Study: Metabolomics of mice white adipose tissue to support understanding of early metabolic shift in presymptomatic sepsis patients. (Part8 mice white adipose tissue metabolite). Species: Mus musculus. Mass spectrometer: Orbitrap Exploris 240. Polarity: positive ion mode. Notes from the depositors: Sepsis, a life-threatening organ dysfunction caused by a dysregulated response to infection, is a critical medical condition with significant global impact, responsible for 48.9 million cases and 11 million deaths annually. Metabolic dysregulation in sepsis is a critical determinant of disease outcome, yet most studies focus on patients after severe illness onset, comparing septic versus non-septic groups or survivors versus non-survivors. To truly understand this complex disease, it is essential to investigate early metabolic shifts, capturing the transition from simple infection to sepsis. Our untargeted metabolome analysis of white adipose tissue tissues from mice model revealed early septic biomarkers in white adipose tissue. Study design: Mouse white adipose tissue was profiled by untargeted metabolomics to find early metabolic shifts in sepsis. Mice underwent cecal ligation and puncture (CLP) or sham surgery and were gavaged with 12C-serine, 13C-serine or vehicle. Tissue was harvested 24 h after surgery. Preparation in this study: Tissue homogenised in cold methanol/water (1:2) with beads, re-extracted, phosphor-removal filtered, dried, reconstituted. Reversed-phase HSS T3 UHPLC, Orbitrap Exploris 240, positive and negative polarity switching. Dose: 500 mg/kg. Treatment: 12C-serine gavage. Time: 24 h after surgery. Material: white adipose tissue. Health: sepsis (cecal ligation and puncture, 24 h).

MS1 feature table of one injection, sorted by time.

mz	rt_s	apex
269.174	469	2.2e5
271.190	469	1.5e5
183.138	470	3.2e5
229.143	470	2.0e5
186.149	470	1.6e5
365.302	470	1.3e5
241.141	470	6.1e5
240.196	470	5.7e5
201.148	470	4.6e5
215.164	470	4.3e5
200.165	470	1.6e5
173.078	470	1.5e5
308.170	471	6.1e5
81.070	471	5.8e5
237.147	471	4.6e5
197.154	471	3.3e5
442.337	471	2.5e5
99.044	471	2.4e5
283.175	471	1.3e5
137.132	472	3.7e5
102.091	472	3.4e5
185.154	472	2.5e5
74.060	472	2.1e5
172.152	472	1.6e5
247.132	472	2.6e5
281.174	472	1.8e5
348.990	473	5.7e5
350.987	473	5.5e5
176.989	473	5.4e5
268.238	473	2.2e5
392.228	474	5.6e5
254.994	474	5.6e5
244.206	474	4.2e5
102.128	474	1.4e5
226.141	474	1.3e5
236.072	474	1.2e5
415.211	474	4.4e5
226.123	474	2.9e5
315.264	474	2.5e5
222.112	474	1.9e5
115.039	474	1.2e5
308.186	475	4.0e5
253.143	475	2.8e5
179.143	475	1.9e5
325.199	475	1.4e5
210.185	476	2.3e5
266.139	476	5.4e5
242.212	476	5.3e5
264.193	476	2.2e5
248.128	476	1.5e5
242.175	476	1.5e5
181.159	476	1.2e5
163.148	476	1.2e5
229.068	477	1.6e5
153.091	477	1.4e5
207.138	477	1.0e5
194.116	478	1.8e5
283.190	478	1.5e5
98.096	478	9.0e4
263.164	478	3.6e5
396.274	478	3.3e5
311.185	478	2.3e5
165.055	478	2.0e5
317.172	478	1.7e5
163.075	478	1.6e5
203.107	478	1.5e5
99.080	478	1.3e5
280.105	478	9.8e4
135.080	479	5.4e5
97.101	479	5.2e5
277.179	479	3.9e5
187.148	479	3.5e5
179.107	479	3.5e5
205.159	479	2.7e5
216.196	479	1.6e5
71.086	479	1.3e5
309.204	480	5.1e5
427.317	480	3.6e5
240.196	480	2.3e5
207.174	480	2.0e5
449.299	480	1.3e5
213.185	480	2.2e5
153.127	480	1.5e5
369.384	481	3.5e5
213.148	481	3.4e5
285.206	481	2.6e5
307.188	481	2.5e5
372.244	481	2.4e5
227.127	481	1.6e5
281.211	481	1.2e5
521.992	481	1.1e5
600.698	481	1.0e5
495.223	481	9.0e4
295.190	482	5.7e5
318.281	482	4.8e5
490.265	482	4.1e5
355.246	482	3.3e5
297.242	482	3.0e5
339.214	482	2.3e5
141.102	482	2.0e5
241.143	482	1.9e5
500.379	482	1.9e5
173.117	482	1.5e5
333.300	482	1.5e5
399.236	482	1.2e5
299.062	482	4.9e5
313.077	482	2.5e5
539.229	482	2.2e5
287.233	482	1.8e5
297.046	482	1.4e5
116.071	482	1.4e5
313.957	482	1.2e5
88.112	482	1.0e5
761.588	482	1.0e5
187.133	482	1.0e5
174.128	483	1.7e5
137.132	483	1.3e5
253.216	483	1.0e5
123.092	483	9.8e4
319.175	484	3.9e5
223.169	484	3.4e5
384.275	484	3.3e5
340.348	484	2.9e5
210.185	484	2.7e5
281.247	484	1.3e5
476.307	484	1.1e5
127.112	484	1.0e5
115.039	484	1.0e5
297.204	485	5.8e5
488.301	485	5.5e5
548.322	485	4.6e5
453.168	485	4.5e5
184.170	485	4.3e5
304.894	485	3.9e5
173.154	485	3.8e5
271.188	485	3.7e5
397.201	485	3.7e5
458.235	485	3.4e5
236.907	485	3.3e5
295.117	485	3.2e5
441.208	485	2.8e5
562.338	485	2.4e5
459.251	485	2.3e5
115.112	485	2.1e5
217.107	485	1.8e5
521.657	485	1.7e5
183.174	485	1.6e5
120.102	485	1.2e5
368.425	485	1.1e5
620.363	486	3.6e5
90.977	486	3.3e5
236.164	486	3.1e5
382.837	486	2.7e5
685.436	486	1.4e5
146.974	486	1.1e5
364.834	486	1.0e5
413.266	486	1.0e5
254.211	486	4.7e5
381.298	486	4.2e5
272.222	486	3.6e5
228.232	486	1.2e5
265.179	486	9.6e4
188.128	486	8.8e4
214.253	487	5.4e5
225.128	487	4.3e5
258.279	487	2.5e5
283.188	487	2.3e5
225.185	487	1.7e5
341.305	487	1.2e5
245.100	488	2.1e5
175.148	488	1.6e5
251.163	488	1.4e5
253.180	488	4.6e5
143.070	488	4.6e5
331.217	488	3.0e5
111.044	488	2.8e5
377.301	488	2.4e5
226.217	488	1.9e5
97.065	488	1.5e5
84.081	488	1.2e5
288.922	488	1.1e5
175.096	488	8.4e4
161.133	488	7.7e4
127.075	488	7.4e4
135.117	489	3.7e5
177.127	489	3.5e5
706.328	489	3.4e5
200.237	489	3.0e5
149.132	489	2.2e5
139.075	489	1.1e5
146.081	489	1.1e5
307.190	489	7.8e4
149.961	489	7.0e4
294.206	490	4.7e5
149.096	490	4.4e5
153.127	490	3.3e5
253.141	490	3.2e5
219.174	490	3.1e5
149.060	490	3.0e5
243.243	490	2.4e5
201.127	490	2.2e5
294.183	490	2.1e5
239.201	490	2.0e5
195.102	490	1.3e5
197.190	490	1.3e5
236.072	490	1.1e5
211.206	490	1.1e5
372.892	490	9.4e4
315.134	490	8.9e4
273.184	490	7.9e4
272.258	490	1.4e5
137.132	490	9.0e4
654.259	490	8.7e4
387.193	491	4.0e5
182.009	491	1.7e5
233.190	491	1.5e5
98.096	491	1.1e5
193.122	491	1.0e5
158.096	491	1.0e5
193.195	492	1.2e5
151.112	492	1.2e5
437.193	492	1.1e5
247.227	492	1.0e5
70.065	492	7.1e4
137.096	492	9.5e4
296.899	492	9.1e4
267.268	492	8.4e4
255.195	492	8.0e4
72.044	492	7.1e4
252.172	493	3.6e5
451.353	493	2.5e5
356.186	493	2.5e5
220.146	493	1.1e5
399.235	493	1.1e5
311.128	493	5.4e5
223.075	493	3.4e5
344.243	493	2.9e5
358.222	493	2.1e5
363.099	493	1.8e5
327.216	493	1.7e5
543.340	493	1.1e5
280.162	493	7.7e4
230.248	494	5.7e5
241.180	494	7.8e4
251.128	495	4.2e5
129.127	495	3.0e5
237.079	495	2.2e5
217.162	495	2.2e5
115.038	495	1.2e5
197.117	495	1.2e5
761.588	495	9.2e4
263.081	495	4.8e5
203.143	495	3.5e5
314.850	495	3.1e5
342.170	496	2.3e5
343.209	496	2.1e5
113.096	496	1.5e5
131.961	496	1.3e5
263.200	496	1.2e5
469.797	497	5.9e5
430.888	497	5.8e5
299.078	497	4.3e5
452.870	497	2.6e5
225.043	497	2.2e5
454.867	497	2.1e5
353.049	497	1.6e5
115.075	497	1.2e5
281.210	497	9.2e4
744.453	497	5.3e5
788.479	497	4.9e5
432.885	497	4.6e5
447.784	497	4.4e5
428.891	497	3.1e5
290.209	497	2.2e5
434.882	497	1.7e5
130.086	497	1.4e5
285.242	497	1.3e5
656.400	498	4.1e5
612.374	498	3.2e5
711.440	499	2.9e5
304.191	499	1.9e5
439.353	499	1.7e5
372.892	499	7.6e4
689.427	499	4.7e5
185.154	499	4.6e5
337.271	499	3.6e5
167.143	499	3.5e5
567.364	499	3.1e5
278.888	499	1.5e5
733.453	499	1.4e5
221.190	499	8.9e4
279.195	500	2.4e5
267.157	500	2.0e5
315.290	500	1.3e5
125.096	500	1.2e5
296.899	500	1.0e5
258.243	500	9.5e4
153.127	501	4.8e5
244.227	501	1.8e5
151.148	501	1.5e5
388.254	501	1.4e5
158.096	501	1.1e5
91.054	501	9.2e4
315.157	501	3.7e5
237.185	501	2.8e5
419.315	501	2.0e5
478.317	501	1.9e5
83.060	501	1.5e5
226.951	501	1.5e5
512.795	501	1.4e5
332.860	501	1.1e5
322.952	501	1.1e5
139.112	501	1.0e5
111.080	501	8.8e4
251.163	501	8.3e4
221.117	502	5.5e5
920.557	502	4.7e5
211.169	502	4.2e5
277.180	502	2.9e5
698.264	502	2.5e5
964.584	502	2.0e5
217.068	502	1.3e5
282.883	502	1.0e5
119.034	503	4.2e5
307.248	503	3.0e5
416.756	503	2.4e5
157.086	503	2.2e5
392.243	503	2.0e5
460.780	503	2.0e5
115.039	503	2.0e5
725.521	503	1.4e5
366.865	503	9.6e4
127.112	503	9.3e4
273.185	503	9.0e4
364.834	503	8.6e4
682.290	503	5.3e5
269.173	503	5.0e5
101.023	503	5.0e5
436.269	503	4.2e5
394.743	503	2.2e5
298.877	503	1.2e5
381.243	503	1.2e5
301.141	503	1.2e5
280.162	503	9.5e4
528.768	503	7.7e4
480.295	504	5.9e5
289.179	504	1.1e5
215.164	504	8.0e4
221.153	504	7.8e4
520.333	504	7.5e4
367.257	505	4.4e5
263.889	505	1.5e5
84.044	505	7.8e4
313.329	505	8.0e4
353.266	506	3.4e5
330.227	506	3.0e5
296.222	506	2.9e5
86.060	506	2.5e5
450.824	506	1.8e5
295.226	506	1.7e5
216.196	506	1.5e5
359.291	506	1.3e5
233.153	506	1.3e5
104.071	506	1.2e5
444.807	506	1.2e5
267.268	506	9.1e4
183.102	507	5.0e5
256.191	507	4.4e5
135.080	507	4.3e5
165.091	507	2.4e5
277.216	507	7.6e4
139.075	507	7.0e4
368.301	507	4.0e5
265.180	507	2.4e5
315.157	507	1.6e5
293.210	507	9.5e4
287.149	507	7.8e4
143.107	507	7.8e4
198.185	508	2.7e5
225.132	508	1.0e5
387.214	508	6.6e4
301.248	509	6.0e5
165.055	509	4.1e5
197.081	509	2.8e5
289.194	509	2.4e5
307.248	509	2.3e5
235.133	509	1.3e5
179.107	509	1.1e5
163.148	509	9.3e4
253.143	509	3.2e5
450.771	509	2.0e5
347.162	509	1.5e5
213.160	509	9.8e4
149.961	509	8.4e4
427.267	509	7.9e4
119.086	509	7.2e4
564.359	509	6.4e4
240.232	510	5.2e5
293.175	510	1.8e5
176.972	510	1.2e5
